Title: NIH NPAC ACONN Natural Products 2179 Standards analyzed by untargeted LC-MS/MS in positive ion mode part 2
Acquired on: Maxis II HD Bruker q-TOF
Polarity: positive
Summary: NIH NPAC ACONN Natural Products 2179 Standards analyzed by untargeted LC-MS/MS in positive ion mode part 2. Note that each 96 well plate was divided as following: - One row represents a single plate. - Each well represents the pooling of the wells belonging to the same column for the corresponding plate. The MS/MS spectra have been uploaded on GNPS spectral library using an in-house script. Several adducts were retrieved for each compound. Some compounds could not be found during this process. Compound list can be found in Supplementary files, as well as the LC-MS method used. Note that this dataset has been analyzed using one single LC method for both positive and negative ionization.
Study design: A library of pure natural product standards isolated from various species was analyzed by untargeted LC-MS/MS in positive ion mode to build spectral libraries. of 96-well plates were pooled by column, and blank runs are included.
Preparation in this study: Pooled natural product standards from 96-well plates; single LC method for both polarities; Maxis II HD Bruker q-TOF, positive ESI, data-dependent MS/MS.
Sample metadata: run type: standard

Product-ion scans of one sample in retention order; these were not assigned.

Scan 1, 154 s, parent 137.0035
TRACE: 97.003 87.928 99.076 109.987 87.055 120.965 88.001. MINOR: 77.988 116.005. MAJOR: 86.992 104.015 86.001. DOMINANT: 95.010 95.999.

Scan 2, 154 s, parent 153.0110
TRACE: 100.996 137.006. MINOR: 140.982 123.008 78.996 141.992 141.017 104.994 123.978 79.022 139.000. MAJOR: 110.018 101.013. DOMINANT: 97.007.

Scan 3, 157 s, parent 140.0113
MINOR: 124.963 118.992 104.959 78.011 78.957 108.965 110.953 115.017. MAJOR: 80.993 110.008 117.013. DOMINANT: 99.002 97.006 78.995.

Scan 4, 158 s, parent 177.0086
TRACE: 147.004 126.007. MINOR: 117.004 87.000 97.002 108.994 117.999 105.010 125.010. MAJOR: 104.014 86.003 96.006 116.006. DOMINANT: 95.009.

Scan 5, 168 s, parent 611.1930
TRACE: 278.078. MINOR: 261.072 317.091. DOMINANT: 260.069.

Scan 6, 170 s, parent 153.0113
TRACE: 116.106 123.005 79.020. MINOR: 78.994 110.021 141.989 90.948 122.924 134.973 90.979 124.006 127.000. MAJOR: 141.015. DOMINANT: 97.008.

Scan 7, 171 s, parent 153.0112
MINOR: 123.007 74.929 141.990 140.977 139.003 136.985 108.986 104.957. MAJOR: 110.018 101.013 78.997 90.978 132.019. DOMINANT: 97.008.

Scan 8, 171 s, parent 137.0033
TRACE: 78.989 88.992 88.001 102.950 87.091. MINOR: 77.987 116.005 86.005 105.006 77.000. MAJOR: 95.999 104.013. DOMINANT: 95.009 86.993.

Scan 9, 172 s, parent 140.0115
MINOR: 80.992 115.020 94.976 101.991 93.977. MAJOR: 78.995 99.002 124.964 110.008. DOMINANT: 97.008.

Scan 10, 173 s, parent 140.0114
TRACE: 110.950 107.963 89.007. MINOR: 118.986 122.985 117.011 78.996 122.963 115.021. MAJOR: 97.007 124.962 119.014. DOMINANT: 99.003.

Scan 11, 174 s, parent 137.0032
TRACE: 99.005 76.998 71.005 78.987 87.995 107.989. MINOR: 77.989 116.007 97.001. MAJOR: 86.993 104.015 86.003. DOMINANT: 95.009 95.998.

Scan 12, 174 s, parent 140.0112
MINOR: 78.993 110.006 93.975 101.991 122.979 109.941 125.004 90.988 131.996 125.974. MAJOR: 124.967 80.990. DOMINANT: 99.004 97.011.

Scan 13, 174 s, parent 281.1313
MINOR: 160.082 120.043 90.034 148.041 119.012 103.054 119.076 91.053 105.069 131.048 220.137. MAJOR: 146.022. DOMINANT: 134.098 281.128.

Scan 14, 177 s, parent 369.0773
TRACE: 184.036 278.084 217.998 151.052 123.042 199.992 311.110 154.942 95.052. MINOR: 166.027 171.994 138.032. MAJOR: 215.010. DOMINANT: 181.050.

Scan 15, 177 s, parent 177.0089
TRACE: 86.998 125.011 97.003 118.002 146.007. MINOR: 86.004 117.004 105.013 147.005 76.997. MAJOR: 104.013 116.005 96.007. DOMINANT: 95.009.

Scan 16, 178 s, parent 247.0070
TRACE: 125.002 140.997 226.051 168.918 161.002. MINOR: 187.003 186.929 168.990 90.905 171.903 153.896. MAJOR: 143.013 143.982. DOMINANT: 159.007.

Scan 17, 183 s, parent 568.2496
MINOR: 149.134. MAJOR: 295.036 203.024 319.034 397.071 189.163 95.086 439.363 205.194 201.165 203.183 247.173. DOMINANT: 457.069 277.026.

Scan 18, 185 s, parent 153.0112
TRACE: 137.928. MINOR: 141.017 118.018 101.012 123.006 104.992 109.016 132.011 90.978 108.988. MAJOR: 110.016 140.981 78.996. DOMINANT: 97.008.

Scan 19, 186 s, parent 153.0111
TRACE: 126.973 113.999 115.018 137.925 88.992 91.003. MINOR: 101.013 104.992 100.007. MAJOR: 140.980 78.997 123.009 141.014. DOMINANT: 97.007.

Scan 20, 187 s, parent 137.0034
TRACE: 120.962 97.001 96.987 108.011 102.954 87.929 78.995. MINOR: 104.012 116.006. MAJOR: 95.998 86.004 77.989. DOMINANT: 95.009 86.993.

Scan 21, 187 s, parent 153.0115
MINOR: 139.000 118.015 104.995 138.950 91.985 137.928 126.995 126.975. MAJOR: 78.998 141.015 122.968 101.014 108.992. DOMINANT: 97.008.

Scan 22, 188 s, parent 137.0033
TRACE: 88.000 97.005 125.012 108.997 76.999 102.952 87.085. MINOR: 116.006 77.987. MAJOR: 95.998 104.014 86.004. DOMINANT: 95.009 86.993.

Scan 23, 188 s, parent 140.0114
TRACE: 106.953 131.996. MINOR: 127.952 106.968 96.981 96.911 116.985 110.012 118.996. MAJOR: 99.003 124.965 80.995 122.969. DOMINANT: 97.007.

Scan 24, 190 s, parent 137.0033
TRACE: 87.997 76.999 87.927 97.004 118.946 107.000 94.987. MINOR: 77.987 86.003 125.012. MAJOR: 95.998 104.014. DOMINANT: 95.009 86.993.

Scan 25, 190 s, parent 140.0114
MINOR: 79.018 118.009 131.995 92.972 119.013 124.999 109.981 80.988 78.958. MAJOR: 78.999 99.001 88.990 124.960. DOMINANT: 97.006.

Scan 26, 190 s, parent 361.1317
MINOR: 361.134 198.092 125.060. MAJOR: 163.039 199.096 223.098 183.064 302.120 301.111 137.019 165.058 107.050. DOMINANT: 135.044 333.135.

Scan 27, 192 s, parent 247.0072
TRACE: 108.913 189.913. MINOR: 153.894 168.917 140.996 125.001 168.991 90.903. MAJOR: 187.002 186.929 143.011 143.984 171.904. DOMINANT: 159.007.

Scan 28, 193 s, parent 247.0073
TRACE: 108.914 90.903 125.975. MINOR: 171.905 168.992 140.996 143.983 168.917 125.002 153.893. MAJOR: 187.003 186.930 143.012. DOMINANT: 159.008.

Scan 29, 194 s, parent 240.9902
TRACE: 136.988 151.038 84.932 166.078 90.934 115.054 212.980. MINOR: 162.972 166.975 152.996 170.995 84.081. MAJOR: 180.983. DOMINANT: 84.959.

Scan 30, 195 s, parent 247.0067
TRACE: 189.916 90.900 204.939. MINOR: 143.982 168.991 153.893 168.918 171.905 125.000 140.996. MAJOR: 187.001 143.012 186.927. DOMINANT: 159.008.
